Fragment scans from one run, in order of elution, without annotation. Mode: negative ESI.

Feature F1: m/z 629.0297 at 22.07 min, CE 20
351.992 1.000
242.984 0.684
438.980 0.678
434.392 0.656
611.018 0.649
440.972 0.635
540.993 0.623
394.023 0.614
186.982 0.601
347.012 0.599
459.995 0.586
212.978 0.569
504.992 0.567
548.996 0.558
275.011 0.553
588.980 0.528
498.306 0.526
469.003 0.505
261.056 0.490
565.020 0.487
206.997 0.486
408.988 0.476
274.994 0.468
356.972 0.467
454.973 0.463
351.022 0.459
485.054 0.422
428.001 0.420

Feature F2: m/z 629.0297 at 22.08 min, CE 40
327.011 1.000
374.983 0.980
373.996 0.872
220.985 0.857
301.000 0.795
244.997 0.765
223.016 0.763
355.986 0.762
238.997 0.714
331.058 0.704
272.979 0.699
341.264 0.699
214.990 0.692
186.992 0.691
262.994 0.682
445.004 0.667
316.997 0.651
385.005 0.644
378.972 0.641
323.991 0.596
463.980 0.589
365.005 0.550
146.979 0.549
336.993 0.505
588.987 0.501
169.004 0.481
125.000 0.475
392.979 0.467

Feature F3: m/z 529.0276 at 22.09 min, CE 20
305.020 1.000
340.983 0.921
324.987 0.655
365.033 0.652
225.182 0.625
468.979 0.595
385.005 0.563
203.093 0.532
353.309 0.422
347.010 0.416
315.255 0.343
285.017 0.336
362.987 0.325
428.994 0.324
384.984 0.317
322.987 0.316
425.007 0.306
449.025 0.293
316.986 0.292
255.006 0.291
338.980 0.277
145.047 0.276
469.032 0.275
344.993 0.265
310.992 0.259
220.983 0.252
421.004 0.228
267.010 0.214

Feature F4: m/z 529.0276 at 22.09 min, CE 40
288.988 1.000
258.998 0.792
238.989 0.786
305.013 0.648
362.015 0.625
314.983 0.607
292.981 0.585
230.983 0.569
254.980 0.546
408.969 0.545
312.988 0.457
306.973 0.452
332.993 0.426
100.012 0.426
274.994 0.419
357.991 0.390
231.996 0.381
266.985 0.368
102.925 0.352
234.005 0.347
128.998 0.322
300.988 0.283
358.976 0.268
295.988 0.263
166.995 0.233
324.976 0.233
458.015 0.204
509.001 0.167

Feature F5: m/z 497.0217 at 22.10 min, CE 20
268.978 1.000
312.988 0.980
321.281 0.954
104.992 0.943
390.973 0.826
423.373 0.744
485.304 0.739
351.021 0.718
397.015 0.716
112.984 0.691
342.988 0.653
372.984 0.621
341.987 0.555
328.982 0.540
373.035 0.515
352.989 0.504
376.976 0.486
408.989 0.470
131.014 0.446
478.437 0.445
267.123 0.419
453.034 0.413
213.150 0.375
282.146 0.341
140.997 0.327
479.405 0.326
325.002 0.323
478.979 0.323

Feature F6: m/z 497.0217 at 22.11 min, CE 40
340.982 1.000
300.987 0.807
280.984 0.573
264.991 0.570
169.086 0.520
210.994 0.501
302.972 0.450
382.332 0.393
114.998 0.378
299.743 0.250
323.217 0.211
361.435 0.182
353.362 0.172
234.999 0.156
316.985 0.152
113.006 0.151
361.148 0.123
318.975 0.103
333.334 0.095
138.164 0.078
414.174 0.061
348.307 0.058
384.683 0.058
479.023 0.054
303.011 0.051
138.842 0.051
145.835 0.051
452.938 0.051

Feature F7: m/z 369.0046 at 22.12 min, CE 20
244.982 1.000
245.018 0.654
289.251 0.578
279.195 0.494
325.215 0.471
221.006 0.383
234.996 0.355
323.194 0.315
288.992 0.307
325.278 0.292
191.997 0.278
289.032 0.249
351.252 0.206
205.763 0.190
307.297 0.164
216.987 0.104
350.400 0.096
205.005 0.093
175.068 0.051
351.865 0.049
240.926 0.049
278.334 0.048
122.050 0.038
160.953 0.035
224.201 0.035
266.809 0.032
203.261 0.032
272.013 0.032

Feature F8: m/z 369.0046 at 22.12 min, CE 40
216.986 1.000
299.929 0.441
108.962 0.175
118.008 0.137
295.840 0.090
283.017 0.081
336.706 0.081
123.927 0.073
271.968 0.073
323.074 0.072
171.180 0.072
231.934 0.072
135.026 0.067
164.015 0.064
296.001 0.059
257.867 0.058
329.094 0.054
226.827 0.051
184.914 0.049
223.008 0.049
225.891 0.049
241.931 0.049
359.717 0.049
316.119 0.045
291.995 0.045
338.016 0.036
306.202 0.036
115.142 0.034

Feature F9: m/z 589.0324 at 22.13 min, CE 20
127.002 1.000
518.168 0.931
516.837 0.923
424.981 0.903
239.009 0.775
341.020 0.701
424.997 0.689
459.988 0.649
507.013 0.641
373.065 0.602
511.281 0.594
384.990 0.573
456.995 0.568
569.086 0.567
339.047 0.566
345.051 0.563
589.029 0.549
528.995 0.545
211.001 0.537
358.994 0.521
543.300 0.509
462.981 0.491
109.067 0.489
393.997 0.478
449.001 0.461
225.009 0.457
320.997 0.454
418.963 0.443

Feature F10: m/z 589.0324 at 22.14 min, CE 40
262.992 1.000
367.992 0.809
354.998 0.671
174.984 0.655
345.035 0.645
342.997 0.625
290.981 0.535
336.002 0.527
286.994 0.525
426.996 0.524
256.997 0.523
509.012 0.520
326.979 0.490
222.981 0.486
130.988 0.485
327.068 0.424
250.993 0.421
236.994 0.412
384.988 0.411
150.997 0.408
247.001 0.398
336.988 0.392
104.994 0.379
364.976 0.369
311.989 0.352
163.013 0.341
376.982 0.332
237.988 0.325

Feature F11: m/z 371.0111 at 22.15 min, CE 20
154.991 1.000
199.133 0.848
200.998 0.793
137.000 0.734
199.085 0.604
286.992 0.562
337.269 0.500
168.991 0.478
270.995 0.458
199.174 0.439
199.007 0.438
239.916 0.394
215.027 0.386
143.013 0.195
211.041 0.178
310.985 0.136
159.821 0.132
193.013 0.115
153.993 0.099
287.067 0.099
146.011 0.097
306.099 0.081
286.879 0.078
191.779 0.074
271.017 0.070
337.319 0.067
329.391 0.067
110.898 0.066

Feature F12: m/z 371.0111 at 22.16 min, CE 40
291.022 1.000
252.984 0.787
104.996 0.615
216.988 0.583
168.000 0.582
101.941 0.571
203.089 0.567
142.995 0.387
136.968 0.320
220.996 0.280
178.990 0.247
236.910 0.190
298.939 0.151
262.122 0.151
342.794 0.151
278.979 0.130
187.857 0.105
150.059 0.104
129.884 0.100
135.912 0.093
116.045 0.093
252.276 0.088
233.972 0.082
120.873 0.070
179.834 0.070
279.002 0.064
294.931 0.064
206.967 0.058

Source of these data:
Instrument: Agilent 6560 Ion Mobility
Run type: pooled QC
Method: negative mode, DDA, reversed phase lipidomics
Run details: chromatography: Reversed phase; Thermo Hypersil GOLD aQ (100 x 2.1mm,1.9um); material: Kidney
Dataset: Hypertonic stress promotes intracellular lipid accumulation via glutamine anaplerosis
Accession: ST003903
